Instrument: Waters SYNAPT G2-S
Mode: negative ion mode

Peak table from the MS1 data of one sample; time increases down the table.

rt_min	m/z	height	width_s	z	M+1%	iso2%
2.57	377.183	1.6e3	5	-	-	-
2.57	197.118	1.2e3	5	-	-	-
2.57	595.133	1.2e3	4	-	-	-
2.57	403.161	1.1e3	6	-	-	-
2.57	449.109	1.1e3	5	-	-	-
2.57	311.071	1.0e3	5	-	-	-
2.57	243.124	9.2e2	17	-	-	-
2.57	288.091	6.8e2	5	-	-	-
2.57	482.171	6.8e2	7	-	-	-
2.57	229.108	5.9e2	17	-	-	-
2.57	330.102	5.2e2	11	-	-	-
2.57	145.014	4.9e2	10	-	-	-
2.57	185.119	4.9e2	12	-	-	-
2.57	493.099	4.8e2	8	-	-	-
2.57	404.173	4.8e2	7	-	-	-
2.57	101.024	3.7e2	14	-	-	-
2.60	292.123	3.3e3	5	1	14	-
2.60	294.099	3.3e3	4	-	-	-
2.60	417.142	2.9e3	4	-	-	-
2.60	669.206	2.8e3	6	1	34	-
2.60	417.177	2.1e3	7	1	34	-
2.60	419.193	2.0e3	7	-	-	-
2.60	373.150	1.0e3	5	-	-	-
2.60	445.171	6.3e2	7	-	-	-
2.60	681.128	5.7e2	8	-	-	-
2.60	433.208	5.5e2	12	-	-	-
2.60	527.041	5.5e2	18	-	-	-
2.60	407.193	5.3e2	7	-	-	-
2.60	419.152	4.5e2	9	-	-	-
2.60	154.015	4.4e2	10	-	-	-
2.60	190.981	3.1e2	10	-	-	-
2.61	335.126	4.8e3	3	-	-	-
2.61	332.118	3.7e3	6	-	-	-
2.61	387.130	3.5e3	6	-	-	-
2.61	289.084	2.2e3	3	-	-	-
2.61	285.170	1.5e3	4	-	-	-
2.61	373.115	1.4e3	7	-	-	-
2.61	416.164	6.4e2	14	-	-	-
2.61	253.108	3.6e2	9	-	-	-
2.61	391.159	3.3e2	11	-	-	-
2.63	590.285	2.8e3	21	1	36	-
2.63	417.087	2.1e3	4	-	-	-
2.63	263.114	2.1e3	4	-	-	-
2.63	337.151	1.7e3	3	-	-	-
2.63	387.095	9.7e2	5	-	-	-
2.63	211.060	5.4e2	6	-	-	-
2.63	422.149	3.4e2	5	-	-	-
2.65	451.066	5.1e3	3	-	-	-
2.65	201.113	4.1e3	4	-	-	-
2.65	107.050	2.6e3	3	-	-	-
2.65	264.090	2.6e3	5	-	-	-
2.65	151.040	1.9e3	4	-	-	-
2.65	467.038	1.2e3	5	-	-	-
2.65	477.106	1.1e3	3	-	-	-
2.65	461.110	8.4e2	8	-	-	-
2.65	395.097	7.1e2	7	-	-	-
2.65	393.178	4.6e2	9	-	-	-
2.65	301.088	4.3e2	8	-	-	-
2.65	461.203	4.1e2	19	-	-	-
2.65	183.103	4.0e2	13	-	-	-
2.67	378.159	2.2e3	5	-	-	-
2.67	447.095	1.7e3	4	-	-	-
2.67	361.115	1.5e3	5	-	-	-
2.67	479.157	1.4e3	6	-	-	-
2.67	431.194	1.3e3	6	-	-	-
2.67	343.140	1.2e3	8	-	-	-
2.67	461.101	1.0e3	7	-	-	-
2.67	297.134	8.1e2	6	-	-	-
2.67	637.107	7.3e2	16	-	-	-
2.67	299.151	5.7e2	11	-	-	-
2.67	254.103	3.9e2	11	-	-	-
2.68	187.097	4.5e3	8	-	-	-
2.68	397.151	3.7e3	4	1	25	-
2.68	385.113	2.8e3	10	-	-	-
2.68	419.136	1.9e3	4	-	-	-
2.68	355.104	1.5e3	4	-	-	-
2.68	325.094	1.4e3	5	-	-	-
2.68	309.145	1.2e3	4	-	-	-
2.68	483.081	1.2e3	3	-	-	-
2.68	277.120	1.0e3	3	-	-	-
2.68	525.165	9.8e2	4	-	-	-
2.68	245.140	9.2e2	5	-	-	-
2.68	283.119	8.3e2	6	-	-	-
2.68	688.248	5.7e2	12	-	-	-
2.68	447.025	5.3e2	32	-	-	-
2.68	389.182	4.0e2	14	-	-	-
2.68	449.203	3.9e2	5	-	-	-
2.68	489.144	3.5e2	6	-	-	-
2.68	320.143	3.2e2	5	-	-	-
2.70	665.175	5.1e3	4	1	30	-
2.70	227.129	5.0e3	4	-	-	-
2.70	349.151	3.0e3	15	-	-	-
2.70	127.076	2.4e3	3	-	-	-
2.70	609.182	1.5e3	4	-	-	-
2.70	514.162	1.3e3	5	-	-	-
2.70	290.107	1.2e3	8	-	-	-
2.70	125.097	1.1e3	4	-	-	-
2.70	273.171	9.3e2	11	-	-	-
2.70	453.107	7.8e2	4	-	-	-
2.70	536.145	7.5e2	6	-	-	-
2.70	197.082	6.9e2	17	-	-	-
2.70	598.126	6.2e2	25	-	-	-
2.72	379.199	3.0e3	6	-	-	-
2.72	477.179	1.9e3	3	-	-	-
2.72	241.108	1.6e3	10	-	-	-
2.72	358.097	1.0e3	3	-	-	-
2.72	305.125	8.5e2	3	-	-	-
2.72	301.039	5.0e2	21	-	-	-
2.72	229.181	3.8e2	4	-	-	-
2.73	206.082	4.2e3	5	-	-	-
2.73	288.146	2.1e3	5	-	-	-
2.73	164.072	1.7e3	6	-	-	-
2.73	231.124	1.4e3	6	-	-	-
2.73	363.164	9.9e2	6	-	-	-
2.73	403.106	9.4e2	5	-	-	-
2.73	357.118	6.7e2	7	-	-	-
2.73	229.108	5.9e2	5	-	-	-
2.73	695.186	4.4e2	5	-	-	-
2.75	299.078	5.0e3	4	-	-	-
2.75	293.016	4.6e3	7	-	-	-
2.75	488.159	4.2e3	4	1	35	-
2.75	373.150	2.4e3	4	-	-	-
2.75	261.135	1.7e3	7	-	-	-
2.75	496.188	1.5e3	6	-	-	-
2.75	304.122	1.4e3	14	-	-	-
2.75	162.023	1.4e3	5	-	-	-
2.75	282.135	1.2e3	4	-	-	-
2.75	395.138	1.1e3	6	-	-	-
2.75	264.125	1.0e3	7	-	-	-
2.75	459.095	8.9e2	4	-	-	-
2.75	289.074	7.5e2	7	-	-	-
2.75	362.165	6.8e2	15	-	-	-
2.75	315.145	6.5e2	4	-	-	-
2.75	386.115	6.0e2	9	-	-	-
2.75	381.118	5.9e2	7	-	-	-
2.75	205.008	5.6e2	28	-	-	-
2.75	135.045	5.6e2	9	-	-	-
2.75	421.169	4.5e2	6	-	-	-
2.75	535.116	4.1e2	10	-	-	-
2.75	568.116	3.4e2	12	-	-	-
2.75	331.178	3.2e2	8	-	-	-
2.75	230.013	3.1e2	10	-	-	-
2.78	173.082	5.0e3	5	-	-	-
2.78	307.140	4.0e3	5	-	-	-
2.78	341.125	2.3e3	5	-	-	-
2.78	201.113	2.1e3	7	-	-	-
2.78	256.119	2.1e3	8	-	-	-
2.78	266.104	1.5e3	4	-	-	-
2.78	441.177	1.3e3	6	-	-	-
2.78	429.214	1.2e3	11	-	-	-
2.78	447.224	1.2e3	9	-	-	-
2.78	215.129	9.4e2	7	-	-	-
2.78	445.208	8.7e2	14	-	-	-
2.78	178.984	5.7e2	8	-	-	-
2.78	535.148	4.8e2	10	-	-	-
2.78	413.181	3.7e2	7	-	-	-
2.80	378.158	3.6e3	6	1	36	-
2.80	332.118	3.4e3	12	1	19	-
2.80	137.024	1.1e3	6	-	-	-
2.80	296.010	1.1e3	6	-	-	-
2.80	432.189	1.0e3	6	-	-	-
2.80	461.074	9.8e2	7	-	-	-
2.80	313.166	5.2e2	48	-	-	-
2.80	461.242	4.9e2	22	-	-	-
2.80	268.063	4.8e2	12	-	-	-
2.80	353.032	4.3e2	14	-	-	-
2.81	156.045	4.8e3	4	-	-	-
2.81	369.117	4.6e3	4	-	-	-
2.81	351.027	3.8e3	4	-	-	-
2.81	467.085	2.1e3	7	-	-	-
2.81	429.177	1.9e3	4	-	-	-
2.81	405.178	1.7e3	5	1	26	-
2.81	345.119	1.6e3	11	-	-	-
2.81	285.134	1.2e3	6	-	-	-
2.81	483.061	1.1e3	7	-	-	-
2.81	449.114	8.9e2	6	-	-	-
2.81	540.205	5.9e2	12	-	-	-
2.83	551.050	3.7e3	5	-	-	-
2.83	195.066	1.1e3	4	-	-	-
2.83	136.040	1.0e3	4	-	-	-
2.83	350.147	9.8e2	6	-	-	-
2.83	293.118	7.8e2	4	-	-	-
2.83	353.128	6.7e2	7	-	-	-
2.83	258.134	5.9e2	7	-	-	-
2.85	255.066	5.6e3	4	1	17	-
2.85	488.158	4.9e3	4	1	34	-
2.85	877.186	4.7e3	6	-	-	-
2.85	243.123	2.2e3	5	-	-	-
2.85	469.054	1.9e3	4	-	-	-
2.85	291.135	1.5e3	4	-	-	-
2.85	254.104	1.0e3	4	-	-	-
2.85	413.088	9.6e2	3	-	-	-
2.85	405.206	7.5e2	6	-	-	-
2.85	305.121	6.9e2	6	-	-	-
2.85	437.167	6.8e2	5	-	-	-
2.85	343.104	5.1e2	14	-	-	-
2.85	220.992	4.5e2	13	-	-	-
2.85	351.155	3.2e2	10	-	-	-
2.87	242.997	3.3e3	13	1	13	-
2.87	353.101	2.3e3	4	-	-	-
2.87	263.150	2.3e3	4	-	-	-
2.87	213.113	2.0e3	3	-	-	-
2.87	393.177	1.7e3	4	-	-	-
2.87	295.130	1.4e3	4	-	-	-
2.87	259.119	1.2e3	3	-	-	-
2.87	521.169	1.1e3	3	-	-	-
2.87	343.140	9.9e2	5	-	-	-
2.87	111.008	7.4e2	20	-	-	-
2.87	303.073	6.9e2	5	-	-	-
2.87	377.175	6.2e2	9	-	-	-
2.87	465.104	5.7e2	11	-	-	-
2.87	300.019	5.6e2	15	-	-	-
2.87	285.007	5.3e2	13	-	-	-
2.87	411.135	4.5e2	5	-	-	-
2.87	219.069	4.4e2	14	-	-	-
2.88	273.007	3.3e3	43	-	-	-
2.88	373.115	1.9e3	3	-	-	-
2.88	251.104	1.7e3	4	-	-	-
2.88	257.103	1.5e3	6	-	-	-
2.88	367.144	1.2e3	8	-	-	-
2.88	187.134	1.1e3	5	-	-	-
2.88	245.140	8.9e2	7	-	-	-
2.88	477.106	7.0e2	8	-	-	-
2.88	358.198	5.4e2	6	-	-	-
2.88	260.150	5.1e2	21	-	-	-
2.88	290.107	4.3e2	6	-	-	-
2.88	189.990	4.2e2	18	-	-	-
2.88	249.008	4.0e2	7	-	-	-
2.88	125.024	4.0e2	14	-	-	-
2.88	247.018	3.7e2	9	-	-	-
2.90	153.092	3.3e3	6	-	-	-
2.90	427.198	2.4e3	4	-	-	-
2.90	127.112	2.1e3	5	-	-	-
2.90	306.995	2.1e3	12	-	-	-
2.90	362.089	2.0e3	6	-	-	-
2.90	287.150	2.0e3	5	-	-	-
2.90	419.193	1.6e3	4	-	-	-
2.90	273.170	1.4e3	6	-	-	-
2.90	440.158	1.1e3	8	-	-	-
2.90	299.106	1.1e3	5	-	-	-
2.90	521.132	1.0e3	5	-	-	-
2.90	499.147	1.0e3	4	-	-	-
2.90	301.166	8.9e2	15	-	-	-
2.90	283.155	7.8e2	7	-	-	-
2.90	313.093	6.3e2	5	-	-	-
2.90	250.001	3.5e2	24	-	-	-
2.90	317.161	3.2e2	13	-	-	-
2.92	335.171	5.0e3	5	1	15	-
2.92	138.092	4.0e3	5	-	-	-
2.92	547.146	3.9e3	3	-	-	-
2.92	185.118	2.2e3	6	-	-	-
2.92	417.177	1.9e3	11	-	-	-
2.92	223.061	1.7e3	6	-	-	-
2.92	277.129	1.6e3	7	-	-	-
2.92	304.048	1.4e3	5	-	-	-
2.92	333.192	1.4e3	6	-	-	-
2.92	292.122	1.2e3	5	-	-	-
2.92	449.204	8.7e2	7	-	-	-
2.92	270.008	7.3e2	15	-	-	-
2.92	377.182	5.8e2	9	-	-	-
2.92	200.000	5.0e2	12	-	-	-
2.92	217.018	4.6e2	15	-	-	-
2.92	287.023	4.1e2	16	-	-	-
2.92	232.976	3.8e2	28	-	-	-
2.92	360.112	3.1e2	7	-	-	-
2.93	849.283	2.4e3	7	1	52	-
2.93	663.194	2.1e3	7	-	-	-
2.93	847.269	1.6e3	5	-	-	-
2.93	236.095	1.3e3	6	-	-	-
2.93	318.102	1.1e3	16	-	-	-
2.93	287.056	6.1e2	8	-	-	-
2.93	561.056	5.8e2	7	-	-	-
2.93	359.171	4.7e2	12	-	-	-
2.96	346.097	5.2e3	6	1	16	-
2.96	204.067	1.7e3	4	-	-	-
2.96	193.051	1.4e3	24	-	-	-
2.96	513.068	9.7e2	7	-	-	-
2.96	227.039	9.4e2	14	-	-	-
2.96	183.102	7.3e2	9	-	-	-
2.96	225.055	6.7e2	5	-	-	-
2.96	241.051	5.8e2	5	-	-	-
2.96	372.142	4.5e2	7	-	-	-
2.98	467.060	5.7e3	5	1	24	-
2.98	565.028	4.8e3	6	1	19	-
2.98	307.140	2.9e3	5	-	-	-
2.98	119.050	2.9e3	6	-	-	-
2.98	514.162	1.3e3	3	-	-	-
2.98	581.000	9.4e2	5	-	-	-
2.98	483.035	7.2e2	5	-	-	-
2.98	375.161	5.9e2	8	-	-	-
3.00	199.097	2.5e3	5	1	15	-
3.00	481.101	1.9e3	3	-	-	-
3.00	497.071	1.2e3	4	-	-	-
3.00	212.129	1.2e3	3	-	-	-
3.00	527.038	5.8e2	16	-	-	-
3.00	424.163	5.7e2	5	-	-	-
3.00	329.125	5.2e2	17	-	-	-
3.00	238.072	3.9e2	15	-	-	-
3.00	286.130	3.6e2	5	-	-	-
3.00	310.104	3.1e2	12	-	-	-
3.01	239.090	5.8e3	4	-	-	-
3.01	337.058	4.0e3	5	-	-	-
3.01	416.157	3.0e3	4	1	16	-
3.01	353.025	2.0e3	3	-	-	-
3.01	427.198	1.8e3	6	-	-	-
3.01	347.170	1.8e3	4	-	-	-
3.01	206.082	1.8e3	4	-	-	-
3.01	491.156	1.5e3	5	-	-	-
3.01	172.106	1.3e3	4	-	-	-
3.01	255.063	9.4e2	4	-	-	-
3.01	268.120	8.6e2	3	-	-	-
3.01	299.150	6.6e2	6	-	-	-
3.01	255.033	3.6e2	7	-	-	-
3.01	509.042	3.2e2	13	-	-	-
3.03	245.093	4.7e3	4	-	-	-
3.03	318.138	3.4e3	6	-	-	-
3.03	413.146	1.4e3	11	-	-	-
3.03	203.083	1.1e3	5	-	-	-
3.03	301.087	6.6e2	5	-	-	-
3.03	213.112	3.8e2	5	-	-	-
3.05	164.035	4.0e3	4	-	-	-
3.05	120.045	2.3e3	4	-	-	-
3.05	418.208	1.7e3	5	-	-	-
3.05	187.097	9.9e2	8	-	-	-
3.05	342.100	8.8e2	8	-	-	-
3.05	395.163	4.7e2	10	-	-	-
3.05	326.162	4.5e2	5	-	-	-
3.05	483.210	4.4e2	8	-	-	-
3.05	283.987	3.7e2	20	-	-	-
3.05	405.177	3.2e2	6	-	-	-
3.07	721.291	2.8e3	3	-	-	-
3.07	387.107	2.0e3	5	-	-	-
3.07	215.129	1.6e3	8	-	-	-
3.07	129.092	1.3e3	3	-	-	-
3.07	449.076	7.8e2	3	-	-	-
3.07	429.177	4.0e2	6	-	-	-
3.08	175.025	5.4e3	6	-	-	-
3.08	545.062	4.0e3	6	-	-	-
3.08	397.152	3.9e3	4	-	-	-
3.08	305.161	3.3e3	4	-	-	-
3.08	248.006	3.2e3	18	-	-	-
3.08	819.235	3.2e3	4	-	-	-
3.08	475.089	3.0e3	6	-	-	-
3.08	485.069	2.6e3	5	-	-	-
3.08	309.102	2.5e3	15	-	-	-
3.08	173.118	2.1e3	4	-	-	-
3.08	331.141	1.9e3	4	-	-	-
3.08	433.115	1.9e3	8	-	-	-
3.08	299.056	1.3e3	6	-	-	-
3.08	107.050	9.1e2	16	-	-	-
3.08	328.140	8.3e2	4	-	-	-
3.08	501.131	5.3e2	7	-	-	-
3.08	269.140	4.6e2	8	-	-	-
3.08	376.144	4.5e2	26	-	-	-
3.08	150.092	4.3e2	11	-	-	-
3.08	244.998	4.1e2	8	-	-	-
3.08	598.124	3.9e2	31	-	-	-
3.10	199.097	3.7e3	5	-	-	-
3.10	292.048	2.8e3	6	-	-	-
3.10	524.218	2.0e3	6	1	28	-
3.10	272.023	1.5e3	4	-	-	-
3.10	256.119	1.3e3	5	-	-	-
3.10	348.149	1.3e3	9	-	-	-
3.10	518.169	1.3e3	5	-	-	-
3.10	380.176	1.2e3	11	1	26	-
3.10	346.133	1.2e3	7	-	-	-
3.10	258.135	1.2e3	7	-	-	-
3.10	536.132	1.1e3	6	1	30	-
3.10	469.077	6.9e2	11	-	-	-
3.10	382.017	6.8e2	29	-	-	-
3.10	341.091	6.7e2	7	-	-	-
3.10	351.019	6.6e2	17	-	-	-
3.10	583.030	6.5e2	4	-	-	-
3.10	527.041	6.3e2	8	-	-	-
3.10	363.166	6.2e2	8	-	-	-
3.10	274.011	4.5e2	28	-	-	-
3.10	399.124	4.3e2	8	-	-	-
3.10	330.103	3.2e2	6	-	-	-
3.10	383.012	3.1e2	14	-	-	-
3.12	375.130	4.6e3	5	-	-	-
3.12	240.124	4.2e3	5	-	-	-
3.12	405.120	3.8e3	5	-	-	-
3.12	231.088	3.3e3	6	-	-	-
3.12	289.166	2.7e3	7	-	-	-
3.12	359.136	2.5e3	5	-	-	-
3.12	223.061	1.5e3	4	-	-	-
3.12	379.177	5.6e2	20	-	-	-
3.12	429.214	5.3e2	9	-	-	-
3.12	333.121	5.0e2	11	-	-	-
3.12	411.132	4.9e2	8	-	-	-
3.12	364.998	4.5e2	25	-	-	-
3.12	429.085	4.5e2	14	-	-	-
3.12	178.086	3.5e2	15	-	-	-
3.15	433.078	1.9e3	5	-	-	-
3.15	209.045	1.4e3	4	-	-	-
3.15	373.151	1.4e3	6	-	-	-
3.15	362.088	1.3e3	4	-	-	-
3.15	283.157	5.0e2	6	-	-	-
3.15	425.183	4.3e2	8	-	-	-
3.15	339.073	3.6e2	9	-	-	-
